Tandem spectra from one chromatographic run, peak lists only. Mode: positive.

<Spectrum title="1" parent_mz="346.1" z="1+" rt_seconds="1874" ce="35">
<m_z>121.9 181.0 184.1 213.0 215.1 225.0 255.5 273.3 301.7 309.1 314.9 326.5 328.0 334.1 334.8 336.9 337.9 339.7</m_z>
<relInt>397 27 12 19 16 1000 11 11 29 14 15 20 69 12 26 26 30 13</relInt>
</Spectrum>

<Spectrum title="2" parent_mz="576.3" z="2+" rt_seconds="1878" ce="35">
<m_z>228.0 329.2 384.3 412.2 462.8 480.1 493.9 513.3 551.2 558.7 567.4 584.3 622.3 655.3 823.3 824.4 924.4 987.4</m_z>
<relInt>26 22 23 156 45 61 34 42 93 98 1000 61 32 47 126 15 83 21</relInt>
</Spectrum>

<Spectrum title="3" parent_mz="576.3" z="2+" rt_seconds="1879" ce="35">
<m_z>329.3 384.2 412.4 462.9 480.1 494.1 513.2 551.2 552.3 558.7 567.5 584.2 622.3 655.3 823.3 824.5 924.4 925.5</m_z>
<relInt>23 22 154 31 42 24 43 96 21 54 1000 57 25 36 88 33 69 28</relInt>
</Spectrum>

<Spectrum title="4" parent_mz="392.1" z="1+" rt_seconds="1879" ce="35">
<m_z>148.9 167.0 179.0 245.1 263.0 279.0 308.1 317.1 374.2</m_z>
<relInt>34 13 25 1000 162 10 21 51 22</relInt>
</Spectrum>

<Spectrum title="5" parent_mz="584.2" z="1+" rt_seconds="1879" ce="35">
<m_z>325.1 436.3 437.2 440.7 454.1 455.2 527.5 565.6 566.3 574.7</m_z>
<relInt>1000 78 38 17 771 60 18 33 109 13</relInt>
</Spectrum>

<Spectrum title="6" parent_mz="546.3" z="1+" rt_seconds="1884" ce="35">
<m_z>170.9 189.1 215.1 229.1 247.1 282.0 300.1 318.1 353.0 371.2 381.0 384.0 399.1 510.1 528.2</m_z>
<relInt>16 17 19 23 120 58 210 110 201 155 779 12 1000 38 253</relInt>
</Spectrum>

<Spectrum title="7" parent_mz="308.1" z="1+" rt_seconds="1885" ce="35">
<m_z>114.0 130.9 145.9 160.0 179.0 262.1 290.1 290.9 302.2</m_z>
<relInt>11 11 1000 76 25 11 39 13 15</relInt>
</Spectrum>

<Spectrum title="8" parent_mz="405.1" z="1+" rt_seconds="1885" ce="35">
<m_z>146.1 212.9 242.9 273.0 288.2 290.0 297.8 307.8 323.2 332.3 342.3 347.4 369.1 370.1 387.2 393.6 396.4 398.9</m_z>
<relInt>48 38 28 28 45 89 49 1000 28 39 28 42 40 35 564 40 161 80</relInt>
</Spectrum>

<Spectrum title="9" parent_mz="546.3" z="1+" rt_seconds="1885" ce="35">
<m_z>247.1 248.1 282.1 283.1 300.2 301.1 318.1 319.2 353.0 354.2 371.2 372.2 381.0 382.1 399.1 400.1 528.1 529.2</m_z>
<relInt>160 65 70 46 232 119 138 100 178 241 123 161 652 914 801 1000 195 328</relInt>
</Spectrum>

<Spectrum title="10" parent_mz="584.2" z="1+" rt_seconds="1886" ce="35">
<m_z>308.0 325.1 418.0 436.2 437.2 454.2 455.3 504.1 509.2 566.2</m_z>
<relInt>13 1000 11 92 57 821 46 26 26 120</relInt>
</Spectrum>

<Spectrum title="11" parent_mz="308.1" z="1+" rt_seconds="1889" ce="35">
<m_z>145.9 160.0 290.1</m_z>
<relInt>1000 22 16</relInt>
</Spectrum>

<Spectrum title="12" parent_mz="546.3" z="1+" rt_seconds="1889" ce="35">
<m_z>171.0 189.1 229.1 247.1 282.1 300.1 318.2 353.0 371.2 381.0 399.1 510.2 528.2</m_z>
<relInt>18 25 28 123 48 195 118 206 170 798 1000 29 219</relInt>
</Spectrum>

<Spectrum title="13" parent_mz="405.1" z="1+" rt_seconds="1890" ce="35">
<m_z>146.0 248.3 273.1 288.1 290.0 300.1 307.9 324.2 347.4 360.3 385.5 386.7 387.4 388.3 389.0 392.3 395.6 396.3</m_z>
<relInt>63 19 24 21 48 33 1000 23 24 17 25 53 289 38 21 49 21 24</relInt>
</Spectrum>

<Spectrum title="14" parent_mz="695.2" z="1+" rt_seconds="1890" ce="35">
<m_z>337.3 380.3 499.6 500.8 580.3 588.8 616.6 620.3 629.2 655.3 659.1 663.4 670.5 676.3 677.0 678.0 682.2 683.0</m_z>
<relInt>242 425 290 232 234 355 323 318 372 473 349 267 623 460 743 566 224 1000</relInt>
</Spectrum>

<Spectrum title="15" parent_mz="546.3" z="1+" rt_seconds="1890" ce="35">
<m_z>229.0 247.1 282.0 300.1 301.1 318.1 319.3 353.1 354.2 371.1 372.2 381.1 382.1 399.1 400.1 510.2 528.1 529.2</m_z>
<relInt>20 129 40 160 43 123 23 175 64 138 42 779 218 1000 267 28 251 79</relInt>
</Spectrum>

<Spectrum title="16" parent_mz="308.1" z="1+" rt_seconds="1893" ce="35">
<m_z>146.0 160.0 290.0</m_z>
<relInt>1000 14 12</relInt>
</Spectrum>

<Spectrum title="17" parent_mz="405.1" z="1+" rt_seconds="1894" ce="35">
<m_z>145.9 205.0 242.5 270.8 273.0 274.2 288.2 300.2 307.8 347.1 356.9 367.8 386.3 387.1 387.7 392.3 393.5 396.2</m_z>
<relInt>24 25 22 31 27 17 38 30 1000 25 24 19 40 144 118 41 34 32</relInt>
</Spectrum>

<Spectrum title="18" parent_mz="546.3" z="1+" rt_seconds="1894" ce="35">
<m_z>171.0 189.1 211.0 229.0 247.1 282.1 300.0 318.2 353.1 354.2 371.1 381.0 399.1 510.1 528.1</m_z>
<relInt>16 21 12 24 98 52 214 117 213 11 168 790 1000 26 246</relInt>
</Spectrum>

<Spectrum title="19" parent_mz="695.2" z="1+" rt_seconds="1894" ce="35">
<m_z>333.7 375.1 446.0 472.7 487.7 503.0 517.5 563.0 575.2 576.2 581.3 597.3 602.6 646.1 673.4 676.6 678.0 682.6</m_z>
<relInt>149 349 429 204 221 211 235 389 214 196 158 495 258 176 360 446 251 1000</relInt>
</Spectrum>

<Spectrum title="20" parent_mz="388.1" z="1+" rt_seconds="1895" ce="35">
<m_z>146.0 289.8 307.3 308.0 370.2</m_z>
<relInt>1000 17 23 84 12</relInt>
</Spectrum>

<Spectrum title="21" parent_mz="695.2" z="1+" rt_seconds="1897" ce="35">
<m_z>248.3 308.0 318.3 369.0 388.0 500.9 541.0 565.4 566.3 597.7 599.5 608.8 616.8 633.7 637.7 654.9 676.2 677.4</m_z>
<relInt>163 621 173 358 161 615 227 1000 458 638 223 130 523 146 413 330 454 433</relInt>
</Spectrum>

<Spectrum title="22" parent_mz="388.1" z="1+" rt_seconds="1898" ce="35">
<m_z>145.9 270.1 289.8 307.2 307.9 370.1</m_z>
<relInt>1000 11 12 13 75 10</relInt>
</Spectrum>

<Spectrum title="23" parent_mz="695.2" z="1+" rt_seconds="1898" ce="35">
<m_z>501.9 526.6 558.3 562.9 566.3 583.8 598.2 612.4 628.7 629.6 630.3 631.3 637.8 646.5 652.8 674.8 677.3 678.8</m_z>
<relInt>369 300 377 492 284 1000 828 269 981 212 212 659 441 691 205 233 947 653</relInt>
</Spectrum>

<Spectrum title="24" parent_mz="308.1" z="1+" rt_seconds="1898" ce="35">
<m_z>119.0 134.9 146.0 146.9 159.4 160.1 160.9 163.1 244.9 261.1 267.8 275.3 279.0 291.0 292.1 294.1 300.2 303.5</m_z>
<relInt>75 55 1000 902 55 74 179 72 102 63 70 100 62 489 137 83 225 61</relInt>
</Spectrum>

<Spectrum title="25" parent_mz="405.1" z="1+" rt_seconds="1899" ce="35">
<m_z>203.7 274.1 286.1 290.3 309.1 343.1 347.2 361.1 368.0 372.8 383.6 387.7 388.5 389.2 394.0 396.8 397.6 400.0</m_z>
<relInt>282 419 205 155 905 159 148 347 247 1000 164 792 465 373 255 565 274 982</relInt>
</Spectrum>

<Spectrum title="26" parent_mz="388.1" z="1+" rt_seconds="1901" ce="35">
<m_z>146.0 289.7 307.5 308.1</m_z>
<relInt>1000 14 39 46</relInt>
</Spectrum>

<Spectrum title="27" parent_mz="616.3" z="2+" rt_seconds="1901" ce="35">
<m_z>201.0 241.0 349.3 370.0 387.3 422.7 423.3 441.1 448.4 577.4 598.2 637.2 766.2 773.4 774.6 844.5 865.2 973.6</m_z>
<relInt>28 66 63 107 45 34 59 330 56 74 43 42 36 1000 57 57 33 42</relInt>
</Spectrum>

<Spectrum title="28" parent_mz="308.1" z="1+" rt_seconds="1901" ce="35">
<m_z>132.0 145.9 147.0 160.0 160.9 162.0 163.0 233.2 249.0 263.2 273.0 275.2 277.2 286.0 290.9 292.2 299.9 303.2</m_z>
<relInt>87 907 1000 65 119 55 101 53 58 83 83 64 60 92 504 92 110 63</relInt>
</Spectrum>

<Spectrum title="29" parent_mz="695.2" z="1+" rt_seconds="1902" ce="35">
<m_z>359.2 388.1 464.3 468.6 500.9 502.4 521.2 534.0 553.3 563.1 566.1 567.3 599.9 605.4 616.2 623.0 652.4 677.9</m_z>
<relInt>344 221 193 417 185 338 306 319 289 389 855 422 1000 379 315 490 767 842</relInt>
</Spectrum>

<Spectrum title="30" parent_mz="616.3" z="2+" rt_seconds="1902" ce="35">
<m_z>201.1 241.0 349.3 370.0 387.4 423.0 441.1 442.1 448.3 577.4 598.5 637.2 766.1 773.4 774.4 844.5 865.2 973.4</m_z>
<relInt>35 82 66 117 49 54 389 54 66 75 81 43 45 1000 301 46 42 37</relInt>
</Spectrum>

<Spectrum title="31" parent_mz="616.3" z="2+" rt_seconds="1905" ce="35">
<m_z>201.0 241.0 349.2 370.0 387.3 395.1 423.1 441.0 448.3 577.3 598.3 637.2 766.0 773.4 774.5 844.4 865.2 973.5</m_z>
<relInt>33 79 51 137 36 21 65 357 49 72 51 38 24 1000 75 58 53 56</relInt>
</Spectrum>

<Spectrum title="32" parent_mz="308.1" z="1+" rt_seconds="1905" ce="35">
<m_z>132.0 145.9 146.9 160.0 179.1 240.0 263.2 264.4 265.2 266.2 273.0 275.2 281.1 289.1 291.0 294.0 299.8 301.0</m_z>
<relInt>31 839 1000 57 39 58 93 34 66 36 58 32 31 52 608 30 54 41</relInt>
</Spectrum>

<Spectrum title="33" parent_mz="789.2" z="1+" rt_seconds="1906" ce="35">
<m_z>447.2 465.0 546.4 565.2 594.3 595.3 605.1 609.4 626.9 666.3 675.5 695.9 698.7 700.6 725.4 744.9 753.5 771.4</m_z>
<relInt>214 1000 204 314 338 586 522 129 607 102 172 382 113 196 147 326 281 336</relInt>
</Spectrum>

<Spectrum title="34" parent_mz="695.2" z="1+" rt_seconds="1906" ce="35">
<m_z>369.3 383.1 467.7 482.6 548.7 550.2 566.0 566.9 579.6 581.2 588.4 633.8 646.6 664.5 667.4 674.9 678.4 687.3</m_z>
<relInt>366 201 176 203 349 173 396 1000 284 219 219 304 579 295 240 537 138 391</relInt>
</Spectrum>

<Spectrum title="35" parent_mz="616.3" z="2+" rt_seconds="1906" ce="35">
<m_z>200.9 241.0 349.3 370.0 423.2 441.0 442.1 448.4 577.3 598.4 637.2 766.2 773.4 774.4 844.6 865.2 866.3 973.5</m_z>
<relInt>48 94 72 108 47 459 65 56 68 80 53 47 1000 313 73 50 28 42</relInt>
</Spectrum>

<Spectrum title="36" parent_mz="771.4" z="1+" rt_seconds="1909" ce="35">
<m_z>298.2 316.2 326.2 365.3 383.2 410.0 438.2 456.1 484.2 535.1 555.4 606.2 624.4 634.4 642.7 652.3 735.2 753.3</m_z>
<relInt>29 251 35 90 31 28 273 164 889 27 177 32 59 726 34 1000 71 96</relInt>
</Spectrum>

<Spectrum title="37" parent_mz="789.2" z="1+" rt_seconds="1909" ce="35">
<m_z>221.2 303.1 401.1 428.4 465.2 539.0 603.5 621.0 627.1 669.2 770.3 771.3</m_z>
<relInt>97 666 110 202 1000 342 341 281 770 200 338 90</relInt>
</Spectrum>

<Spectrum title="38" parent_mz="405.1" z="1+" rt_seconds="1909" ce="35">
<m_z>217.1 274.0 277.1 304.4 307.8 308.9 331.2 339.1 341.5 360.0 361.2 374.7 387.6 388.2 388.9 390.4 391.4 396.9</m_z>
<relInt>223 388 254 261 271 1000 357 229 562 229 455 179 344 840 632 504 293 939</relInt>
</Spectrum>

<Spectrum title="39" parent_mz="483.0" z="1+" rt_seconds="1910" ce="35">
<m_z>217.1 234.1 235.1 320.3 395.9 438.2 439.3 445.0 464.1 465.2 467.8 474.6</m_z>
<relInt>22 161 26 12 13 1000 257 22 10 15 26 29</relInt>
</Spectrum>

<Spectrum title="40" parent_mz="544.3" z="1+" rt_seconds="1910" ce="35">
<m_z>169.1 215.1 286.2 312.1 330.2 382.3 409.0 428.2 429.3 469.1 479.9 491.5 501.5 504.3 508.1 519.0 526.2 531.8</m_z>
<relInt>14 1000 220 66 120 24 34 66 70 13 47 14 14 12 220 17 621 23</relInt>
</Spectrum>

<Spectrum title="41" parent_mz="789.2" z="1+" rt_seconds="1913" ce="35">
<m_z>303.0 360.9 401.6 404.3 465.2 488.6 627.1 668.3 707.3 732.0 734.0 752.1 753.1 760.7 769.8 771.2</m_z>
<relInt>221 37 61 45 580 29 1000 38 76 70 39 78 106 114 52 59</relInt>
</Spectrum>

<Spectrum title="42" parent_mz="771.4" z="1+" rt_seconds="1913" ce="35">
<m_z>298.2 316.2 326.2 365.1 410.2 438.1 456.2 484.2 494.3 547.2 555.2 606.1 634.2 652.4 702.6 735.2 750.7 753.2</m_z>
<relInt>54 303 68 89 51 428 210 1000 45 63 302 47 713 940 76 107 66 139</relInt>
</Spectrum>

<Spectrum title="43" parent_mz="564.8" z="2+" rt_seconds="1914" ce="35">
<m_z>233.1 245.2 448.8 555.8 799.5 884.4 896.4 897.5</m_z>
<relInt>14 19 1000 65 10 46 89 12</relInt>
</Spectrum>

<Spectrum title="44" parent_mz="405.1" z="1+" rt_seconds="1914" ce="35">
<m_z>149.0 216.4 223.1 274.0 300.3 308.8 324.8 334.5 347.2 359.0 369.4 374.1 383.7 388.4 394.5 397.2 399.7 400.4</m_z>
<relInt>145 198 113 347 112 1000 105 199 160 128 108 121 382 465 402 811 176 254</relInt>
</Spectrum>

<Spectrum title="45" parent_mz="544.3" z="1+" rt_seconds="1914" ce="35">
<m_z>169.0 215.0 240.9 259.1 284.0 286.2 312.2 330.0 382.0 409.2 411.4 428.1 429.3 480.3 507.6 508.2 526.1 531.7</m_z>
<relInt>14 1000 18 15 26 277 52 155 18 35 13 54 55 71 23 259 697 19</relInt>
</Spectrum>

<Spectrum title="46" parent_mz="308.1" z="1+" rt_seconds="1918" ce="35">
<m_z>145.9</m_z>
<relInt>1000</relInt>
</Spectrum>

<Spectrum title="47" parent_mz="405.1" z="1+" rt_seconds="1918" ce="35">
<m_z>146.0 205.2 242.8 270.2 274.1 300.1 307.8 341.4 349.1 350.2 359.3 369.2 374.2 378.2 387.0 387.8 392.9</m_z>
<relInt>46 11 27 15 14 23 1000 15 10 12 12 11 19 14 97 288 32</relInt>
</Spectrum>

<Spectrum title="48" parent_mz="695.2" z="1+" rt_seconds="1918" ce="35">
<m_z>307.8 388.0 459.2 501.3 546.4 566.1 579.7 589.2 593.4 601.3 615.7 620.4 629.0 630.8 642.1 648.0 662.0 676.1</m_z>
<relInt>1000 189 94 159 257 565 145 211 424 74 96 77 255 134 86 125 226 177</relInt>
</Spectrum>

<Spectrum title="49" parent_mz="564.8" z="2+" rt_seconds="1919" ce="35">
<m_z>233.1 245.1 448.8 449.4 542.8 555.8 884.4 896.4</m_z>
<relInt>16 26 1000 40 12 79 45 91</relInt>
</Spectrum>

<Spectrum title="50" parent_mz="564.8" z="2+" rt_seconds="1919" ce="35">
<m_z>232.9 245.0 448.9 449.9 555.9 884.3 885.4 896.4 897.5</m_z>
<relInt>15 17 1000 19 90 29 15 70 29</relInt>
</Spectrum>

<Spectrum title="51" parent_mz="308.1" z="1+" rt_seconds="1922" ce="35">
<m_z>145.9</m_z>
<relInt>1000</relInt>
</Spectrum>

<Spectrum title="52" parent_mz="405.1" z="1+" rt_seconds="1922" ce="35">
<m_z>146.0 205.2 215.0 243.0 256.2 273.9 307.8 359.1 385.1 386.3 387.2 387.9 393.1 393.7 394.4 395.6</m_z>
<relInt>30 12 11 11 13 11 1000 14 11 29 103 108 23 11 10 37</relInt>
</Spectrum>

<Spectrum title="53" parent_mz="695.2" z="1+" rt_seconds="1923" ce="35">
<m_z>253.2 307.8 359.0 387.9 402.7 436.1 441.1 480.3 501.7 503.9 522.4 532.9 566.5 598.7 650.3 651.3 670.3 686.4</m_z>
<relInt>223 357 123 476 146 184 138 140 224 119 280 193 1000 122 113 112 145 131</relInt>
</Spectrum>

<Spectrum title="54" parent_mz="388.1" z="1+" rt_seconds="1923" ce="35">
<m_z>145.9 289.6 307.2 307.8</m_z>
<relInt>1000 16 12 82</relInt>
</Spectrum>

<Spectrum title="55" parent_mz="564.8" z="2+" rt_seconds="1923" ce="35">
<m_z>233.0 245.1 448.8 450.1 542.8 555.8 703.5 799.4 884.5 896.4</m_z>
<relInt>17 21 1000 11 16 81 20 12 36 105</relInt>
</Spectrum>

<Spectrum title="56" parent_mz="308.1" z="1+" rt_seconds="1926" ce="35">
<m_z>145.9</m_z>
<relInt>1000</relInt>
</Spectrum>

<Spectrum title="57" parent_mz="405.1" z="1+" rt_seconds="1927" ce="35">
<m_z>145.9 242.6 243.7 274.2 288.2 307.9 329.0 330.0 359.0 361.1 367.8 369.1 386.3 387.3 388.1 395.5 396.3 398.9</m_z>
<relInt>49 21 14 26 29 1000 15 14 27 15 15 25 32 177 131 24 22 17</relInt>
</Spectrum>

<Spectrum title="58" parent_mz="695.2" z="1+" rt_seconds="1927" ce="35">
<m_z>266.0 307.8 369.2 388.0 414.1 492.9 532.6 544.9 556.5 564.9 566.4 632.2 638.5 645.8 659.2 662.1 677.4 685.9</m_z>
<relInt>247 928 751 361 493 331 237 715 468 410 824 1000 709 687 457 482 229 749</relInt>
</Spectrum>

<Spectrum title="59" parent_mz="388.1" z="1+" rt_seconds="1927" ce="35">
<m_z>145.9 289.4 307.2 307.9</m_z>
<relInt>1000 14 20 79</relInt>
</Spectrum>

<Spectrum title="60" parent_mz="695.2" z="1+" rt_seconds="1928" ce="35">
<m_z>253.0 383.2 391.0 484.3 492.6 502.3 517.1 533.4 562.3 566.2 566.9 596.4 597.7 598.5 617.7 627.9 647.6 669.8</m_z>
<relInt>122 1000 159 266 118 332 236 147 207 463 293 183 150 216 307 173 159 131</relInt>
</Spectrum>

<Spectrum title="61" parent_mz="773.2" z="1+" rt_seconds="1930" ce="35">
<m_z>287.0 440.3 449.0 485.3 578.0 611.2 644.4 676.0 736.9 749.4</m_z>
<relInt>111 16 242 17 16 1000 10 10 18 16</relInt>
</Spectrum>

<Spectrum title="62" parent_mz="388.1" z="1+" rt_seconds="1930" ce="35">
<m_z>145.9 207.0 208.1 289.6 308.0 370.2</m_z>
<relInt>1000 14 30 18 76 13</relInt>
</Spectrum>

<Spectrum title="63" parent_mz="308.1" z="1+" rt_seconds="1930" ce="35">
<m_z>145.9 147.0 163.0 175.0 179.0 180.1 206.0 247.1 263.2 265.2 273.0 273.8 281.1 289.1 291.0 292.1 300.2 302.8</m_z>
<relInt>984 1000 55 73 57 83 53 36 44 51 173 71 42 47 693 58 74 205</relInt>
</Spectrum>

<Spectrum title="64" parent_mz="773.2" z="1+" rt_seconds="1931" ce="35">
<m_z>287.0 288.0 386.4 425.4 449.2 450.2 484.4 512.5 516.3 585.8 611.0 612.1 645.1 677.1 728.1 729.9 730.6 743.2</m_z>
<relInt>84 49 21 24 131 129 20 20 21 23 240 1000 37 41 47 18 23 50</relInt>
</Spectrum>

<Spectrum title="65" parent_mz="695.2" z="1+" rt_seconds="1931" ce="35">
<m_z>215.0 236.3 371.4 383.3 391.2 451.0 502.4 503.1 566.4 567.4 576.8 582.4 605.9 621.2 647.5 649.7 667.3 678.4</m_z>
<relInt>99 128 150 786 111 102 664 213 1000 558 282 176 277 143 150 259 125 417</relInt>
</Spectrum>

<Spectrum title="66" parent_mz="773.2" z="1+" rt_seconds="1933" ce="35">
<m_z>287.1 449.2 491.1 611.1 675.6 729.8</m_z>
<relInt>72 176 12 1000 18 29</relInt>
</Spectrum>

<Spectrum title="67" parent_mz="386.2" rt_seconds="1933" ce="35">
<m_z>175.1 179.0 206.9 368.3 369.0</m_z>
<relInt>30 49 1000 24 34</relInt>
</Spectrum>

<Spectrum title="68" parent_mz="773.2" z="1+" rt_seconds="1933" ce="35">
<m_z>287.0 288.0 404.2 432.2 449.1 450.2 574.8 576.4 609.3 611.1 612.2 640.2 644.8 658.3 691.6 737.5 750.3 755.5</m_z>
<relInt>96 31 19 17 71 207 34 24 26 281 1000 65 87 34 39 24 24 22</relInt>
</Spectrum>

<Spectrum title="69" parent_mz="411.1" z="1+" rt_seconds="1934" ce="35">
<m_z>394.1</m_z>
<relInt>1000</relInt>
</Spectrum>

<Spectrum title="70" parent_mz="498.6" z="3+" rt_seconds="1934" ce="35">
<m_z>245.1 439.9 443.7 448.8 449.4 480.3 484.2 560.8 580.3 598.2 599.1 603.3 612.3 616.3 625.3 626.0 652.5 799.5</m_z>
<relInt>278 55 46 418 289 84 134 63 41 251 87 78 141 77 1000 419 143 77</relInt>
</Spectrum>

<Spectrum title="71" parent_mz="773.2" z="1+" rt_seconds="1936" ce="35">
<m_z>287.1 449.1 611.1 730.6</m_z>
<relInt>88 189 1000 12</relInt>
</Spectrum>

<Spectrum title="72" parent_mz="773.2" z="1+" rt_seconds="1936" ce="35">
<m_z>287.0 288.1 367.0 449.2 450.2 516.0 545.5 593.4 611.1 612.1 626.4 644.5 689.0 704.8 714.9 716.6 761.1 766.0</m_z>
<relInt>74 64 21 186 86 18 36 28 319 1000 20 26 21 26 46 20 36 26</relInt>
</Spectrum>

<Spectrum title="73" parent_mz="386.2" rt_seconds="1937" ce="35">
<m_z>175.0 179.0 207.0 368.6</m_z>
<relInt>35 33 1000 61</relInt>
</Spectrum>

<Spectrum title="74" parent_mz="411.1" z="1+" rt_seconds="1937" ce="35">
<m_z>394.0</m_z>
<relInt>1000</relInt>
</Spectrum>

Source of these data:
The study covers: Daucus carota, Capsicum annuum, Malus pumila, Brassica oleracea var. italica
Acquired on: LTQ-FT (Thermo Fisher Scientific)
Run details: organism: Brassica rapa var. pekinensis; tissue: shoot; isolate: KDRI2022_SE62_KP005
Study: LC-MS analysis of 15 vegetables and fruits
